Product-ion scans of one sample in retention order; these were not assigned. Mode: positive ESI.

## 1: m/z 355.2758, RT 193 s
```
(123.0831, 999)
(225.1127, 294)
(285.1173, 473)
(304.1588, 384)
(332.2070, 392)
(348.1349, 464)
(353.0979, 490)
(353.2279, 330)
(353.3013, 526)
```

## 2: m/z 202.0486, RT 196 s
```
(105.0282, 109)
(156.0087, 73)
(179.0087, 89)
(197.0309, 63)
(202.0467, 999)
```

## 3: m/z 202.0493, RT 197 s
```
(87.0285, 62)
(134.0276, 21)
(160.9805, 110)
(184.1510, 74)
(185.1076, 79)
(186.1118, 89)
(187.1238, 112)
(189.0494, 91)
(202.0464, 999)
```

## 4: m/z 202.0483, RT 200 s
```
(87.0391, 40)
(113.0252, 112)
(141.0484, 168)
(164.1511, 110)
(202.0498, 999)
```

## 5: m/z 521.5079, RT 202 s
```
(163.0731, 240)
(229.9154, 351)
(330.0529, 289)
(337.0956, 999)
(338.1121, 292)
(339.1069, 215)
(368.4408, 292)
(431.9371, 244)
(454.9204, 226)
(510.0220, 318)
```

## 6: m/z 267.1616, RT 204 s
```
(159.0265, 609)
(206.0567, 660)
(215.0035, 592)
(218.9433, 728)
(249.1482, 795)
(249.1897, 389)
(250.1485, 999)
(251.1695, 795)
(251.2030, 745)
(263.0960, 677)
```

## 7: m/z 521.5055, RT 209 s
```
(95.0084, 383)
(221.0044, 260)
(229.9388, 265)
(247.9308, 278)
(250.9105, 242)
(337.0591, 274)
(337.0967, 999)
(339.2118, 319)
(348.0985, 265)
(465.0153, 315)
```

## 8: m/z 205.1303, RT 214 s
```
(105.0991, 28)
(205.1327, 999)
```

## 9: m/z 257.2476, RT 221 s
```
(83.0852, 372)
(105.0382, 999)
(121.0321, 677)
(130.0939, 457)
(131.1052, 466)
(163.0761, 762)
(166.0601, 288)
(237.0495, 449)
(238.2186, 432)
(239.1319, 542)
```

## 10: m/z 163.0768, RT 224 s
```
(105.0174, 153)
(105.0326, 570)
(106.0289, 193)
(163.0804, 999)
```

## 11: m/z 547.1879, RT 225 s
```
(233.0382, 45)
(233.0746, 115)
(337.1035, 999)
(338.1075, 221)
(339.1156, 51)
```

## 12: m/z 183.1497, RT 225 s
```
(107.0055, 84)
(140.9883, 84)
(142.0432, 113)
(156.1403, 911)
(159.9723, 403)
(164.1148, 361)
(165.0897, 269)
(177.9707, 176)
(183.1505, 999)
```

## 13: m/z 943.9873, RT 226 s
```
(175.1304, 67)
(288.8758, 94)
(320.9797, 88)
(321.9364, 70)
(357.0224, 106)
(364.9861, 71)
(512.6618, 67)
(672.6722, 71)
(804.3244, 105)
(943.9984, 999)
```

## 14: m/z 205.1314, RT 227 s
```
(105.0357, 739)
(137.0985, 87)
(163.1218, 311)
(205.1338, 999)
```

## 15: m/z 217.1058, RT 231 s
```
(105.0159, 117)
(105.0352, 804)
(109.1032, 183)
(125.0874, 129)
(179.0006, 136)
(195.0450, 169)
(196.9951, 120)
(197.0155, 131)
(215.0283, 244)
(217.1044, 999)
```

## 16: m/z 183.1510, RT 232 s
```
(97.9531, 120)
(99.8538, 171)
(141.9568, 187)
(156.1439, 623)
(159.9688, 999)
(161.1025, 202)
(165.9866, 33)
(167.0985, 111)
(177.9763, 160)
(183.1481, 777)
```

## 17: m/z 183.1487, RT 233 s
```
(92.0557, 225)
(96.0910, 330)
(97.9643, 265)
(141.9556, 270)
(156.1346, 629)
(159.9695, 879)
(160.9693, 205)
(163.1103, 210)
(177.9782, 824)
(183.1521, 999)
```

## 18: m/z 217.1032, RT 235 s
```
(105.0365, 999)
(106.0387, 699)
(142.9841, 173)
(160.9908, 240)
(161.9951, 278)
(183.1331, 699)
(195.0935, 240)
(197.0216, 338)
(204.0613, 601)
(215.0133, 518)
```

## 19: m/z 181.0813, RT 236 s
```
(81.0715, 195)
(97.0973, 282)
(109.0888, 178)
(121.0919, 132)
(135.1156, 139)
(141.9671, 296)
(145.0979, 223)
(159.9637, 178)
(163.0724, 181)
(181.0819, 999)
```

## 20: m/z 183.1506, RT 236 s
```
(89.9408, 233)
(141.0962, 229)
(141.9578, 301)
(155.9202, 225)
(156.1352, 553)
(159.9676, 999)
(165.0523, 269)
(168.1032, 225)
(178.9845, 201)
(183.1474, 859)
```

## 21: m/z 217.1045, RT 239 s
```
(105.0357, 999)
(116.0026, 107)
(160.9933, 119)
(193.9107, 49)
(198.0134, 145)
(201.1505, 99)
(206.9889, 68)
(215.0166, 97)
```

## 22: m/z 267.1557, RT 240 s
```
(121.0315, 297)
(181.0812, 344)
(215.0315, 159)
(228.2375, 233)
(233.0808, 228)
(233.2304, 194)
(239.0463, 155)
(251.2009, 241)
(265.2596, 159)
(267.1554, 999)
```

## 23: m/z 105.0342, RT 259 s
```
(104.9944, 203)
(105.0201, 404)
(105.0358, 999)
(105.0642, 186)
```

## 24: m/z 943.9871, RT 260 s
```
(233.0832, 160)
(254.0849, 171)
(265.1505, 157)
(293.0510, 154)
(337.0992, 476)
(422.1237, 121)
(537.0146, 151)
(602.9400, 198)
(874.3026, 132)
(943.9956, 999)
```

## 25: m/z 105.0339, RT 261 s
```
(105.0020, 60)
(105.0371, 999)
(105.0708, 213)
(105.0955, 108)
```

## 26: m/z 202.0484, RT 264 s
```
(89.0587, 999)
(97.1071, 512)
(108.0498, 646)
(115.9983, 804)
(132.1031, 536)
(183.0952, 366)
(185.1221, 585)
(190.1332, 573)
```

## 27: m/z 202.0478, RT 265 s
```
(103.0465, 39)
(105.0384, 128)
(116.9625, 108)
(123.0796, 87)
(153.1109, 85)
(158.9488, 64)
(174.0521, 102)
(183.0887, 141)
(202.0473, 999)
```

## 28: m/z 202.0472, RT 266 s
```
(127.1080, 926)
(149.1334, 550)
(158.9501, 810)
(167.1526, 521)
(176.9672, 304)
(182.0350, 999)
(183.0978, 232)
```

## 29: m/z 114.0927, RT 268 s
```
(96.9554, 47)
(114.0911, 999)
```

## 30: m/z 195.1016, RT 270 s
```
(82.9870, 999)
(129.0862, 907)
(136.0029, 692)
(169.1017, 569)
```

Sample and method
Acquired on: maXis
Run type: blank
Method: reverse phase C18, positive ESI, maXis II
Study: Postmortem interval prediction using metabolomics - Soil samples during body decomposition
